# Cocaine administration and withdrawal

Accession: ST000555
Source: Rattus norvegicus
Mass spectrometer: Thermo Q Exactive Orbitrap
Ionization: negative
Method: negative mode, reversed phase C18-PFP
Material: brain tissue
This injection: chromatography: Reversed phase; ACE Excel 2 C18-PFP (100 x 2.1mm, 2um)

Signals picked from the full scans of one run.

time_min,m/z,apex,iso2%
2.64,826.2,6.8e3,-
2.65,755.0,3.7e4,-
2.65,288.2,1.7e4,-
2.65,610.2,1.1e4,-
2.65,409.2,8.9e3,-
2.65,275.1,8.0e3,-
2.65,503.2,7.3e3,-
2.66,892.3,7.5e3,-
2.67,886.4,2.5e4,-
2.67,788.5,1.0e4,-
2.67,648.3,9.7e3,-
2.67,878.6,8.2e3,-
2.67,909.3,7.3e3,-
2.68,995.6,7.7e3,-
2.68,338.2,7.1e3,-
2.69,424.1,3.2e4,-
2.69,932.7,2.0e4,-
2.69,241.2,7.6e3,-
2.69,922.4,7.0e3,-
2.69,441.3,1.9e4,-
2.69,423.2,1.6e4,-
2.69,875.1,1.1e4,24
2.69,915.5,1.1e4,-
2.69,973.9,1.0e4,-
2.69,943.9,9.9e3,-
2.69,399.2,9.6e3,-
2.69,922.7,9.2e3,-
2.69,972.9,8.4e3,-
2.70,236.1,3.0e4,-
2.70,271.2,2.0e4,-
2.70,562.2,1.7e4,-
2.70,951.3,1.2e4,27
2.70,917.1,1.1e4,-
2.70,797.3,9.7e3,-
2.70,875.9,8.4e3,-
2.70,760.9,8.4e3,-
2.70,923.4,7.0e3,-
2.71,762.4,1.6e4,-
2.71,950.7,9.5e3,-
2.72,571.2,1.8e4,-
2.72,471.3,1.4e4,-
2.73,222.7,1.5e4,-
2.73,522.2,7.2e3,-
2.73,443.4,6.9e3,-
2.73,996.9,1.1e4,-
2.73,440.1,9.5e3,-
2.73,846.3,8.6e3,-
2.73,860.2,7.2e3,-
2.73,371.3,6.6e3,-
2.74,837.1,2.5e4,-
2.74,828.8,2.3e4,-
2.74,800.2,1.9e4,-
2.74,199.4,1.4e4,-
2.74,859.1,7.7e3,-
2.74,355.1,7.2e3,-
2.74,655.5,6.7e3,-
2.75,588.0,1.9e4,13
2.75,436.2,1.4e4,-
2.75,304.1,1.4e4,-
2.75,456.4,8.2e3,-
2.75,601.9,8.1e3,-
2.75,983.6,3.0e4,-
2.75,467.2,1.2e4,-
2.75,520.1,1.1e4,-
2.75,417.2,7.0e3,-
2.76,780.8,1.9e4,-
2.76,378.2,1.4e4,-
2.76,242.2,1.3e4,-
2.76,923.1,9.1e3,-
2.76,528.1,7.3e3,-
2.77,823.2,4.4e4,-
2.77,340.3,3.5e4,-
2.77,402.2,2.3e4,-
2.77,380.2,1.5e4,-
2.77,230.2,1.4e4,-
2.77,741.0,1.4e4,-
2.77,631.2,1.3e4,16
2.77,845.3,1.2e4,-
2.77,498.0,8.9e3,-
2.77,847.3,8.1e3,-
2.77,207.0,6.4e3,-
2.78,422.1,4.0e4,-
2.78,969.3,1.5e4,-
2.78,444.2,1.3e4,-
2.78,372.3,7.9e3,-
2.78,462.1,7.3e3,-
2.79,517.1,6.6e3,-
2.79,849.1,6.5e3,-
2.79,425.3,1.3e4,-
2.80,305.1,1.0e4,-
2.81,931.5,1.7e4,-
2.81,736.3,1.1e4,-
2.81,861.2,9.5e3,-
2.82,410.3,3.0e4,-
2.82,413.4,1.0e4,-
2.82,869.2,1.0e4,-
2.82,862.2,8.9e3,-
2.82,496.3,7.3e3,-
2.82,681.9,6.9e3,-
2.83,265.2,1.3e4,-
2.83,749.9,2.8e4,-
2.83,492.4,2.0e4,-
2.83,665.8,1.6e4,-
2.83,761.0,1.6e4,-
2.83,379.2,1.5e4,-
2.83,229.1,9.6e3,-
2.83,263.1,9.3e3,-
2.84,750.2,2.5e4,-
2.84,359.2,1.4e4,-
2.84,953.3,1.0e4,-
2.84,606.6,9.4e3,-
2.85,574.2,1.5e4,-
2.85,939.5,1.3e4,-
2.85,808.2,8.1e3,-
2.86,522.1,1.8e4,-
2.86,807.6,1.2e4,-
2.86,515.3,8.6e3,-
2.86,445.2,6.8e3,-
2.87,543.4,1.7e4,-
2.87,524.2,6.6e3,-
2.87,206.1,2.7e4,-
2.87,350.2,6.4e3,-
2.88,699.1,2.3e4,17
2.88,465.2,7.4e3,-
2.89,336.1,3.0e4,-
2.89,786.2,8.6e3,-
2.90,495.0,2.3e4,-
2.90,859.1,1.7e4,-
2.90,441.3,1.2e4,-
2.90,439.1,9.4e3,-
2.90,565.4,8.7e3,-
2.90,657.9,8.1e3,-
2.90,496.9,7.6e3,-
2.90,388.1,7.5e3,-
2.90,332.2,7.2e3,-
2.90,562.3,7.0e3,-
2.90,328.3,3.0e4,-
2.90,894.0,2.4e4,-
2.90,859.9,1.7e4,-
2.90,330.2,1.7e4,-
2.90,475.3,1.5e4,-
2.90,856.9,1.1e4,-
2.90,660.0,9.9e3,-
2.90,519.0,8.2e3,-
2.90,730.4,8.0e3,-
2.90,637.3,7.5e3,-
2.90,691.9,7.3e3,-
2.90,664.1,7.1e3,-
2.90,968.4,6.7e3,-
2.90,669.8,6.6e3,-
2.90,905.2,6.5e3,-
2.91,618.2,5.6e4,-
2.91,421.1,5.5e4,-
2.91,181.1,4.2e4,-
2.91,428.2,3.6e4,29
2.91,622.2,2.8e4,-
2.91,839.0,2.0e4,-
2.91,642.0,1.7e4,-
2.91,840.4,1.7e4,-
2.91,183.1,1.6e4,-
2.91,864.0,1.3e4,-
2.91,624.1,1.1e4,-
2.91,634.2,1.1e4,-
2.91,552.3,9.3e3,26
2.91,636.1,9.3e3,-
2.91,865.9,9.3e3,-
2.91,319.1,8.7e3,-
2.91,857.6,8.7e3,-
2.91,331.1,8.0e3,-
2.91,751.9,8.0e3,-
2.91,654.1,7.9e3,-
2.91,729.4,7.7e3,-
2.91,594.1,7.6e3,-
2.91,318.2,7.3e3,-
2.91,97.0,6.9e3,-
2.91,891.6,6.6e3,-
2.92,302.2,4.5e4,5
2.92,841.0,3.9e4,-
2.92,843.0,2.6e4,-
2.92,640.0,2.2e4,-
2.92,423.1,1.9e4,-
2.92,443.5,1.4e4,-
2.92,518.1,1.4e4,-
2.92,638.1,1.3e4,-
2.92,479.4,1.2e4,-
2.92,958.3,1.0e4,-
2.92,984.3,1.0e4,-
2.92,258.3,9.7e3,-
2.92,501.0,9.2e3,-
2.92,855.9,7.7e3,-
2.92,486.3,7.6e3,-
2.92,413.3,7.6e3,-
2.92,435.2,7.3e3,-
2.92,662.1,6.9e3,-
2.92,974.6,6.6e3,-
2.92,474.3,4.6e4,-
2.92,922.9,3.7e4,-
2.92,849.1,3.1e4,-
2.92,932.5,2.9e4,21
2.92,930.2,2.3e4,-
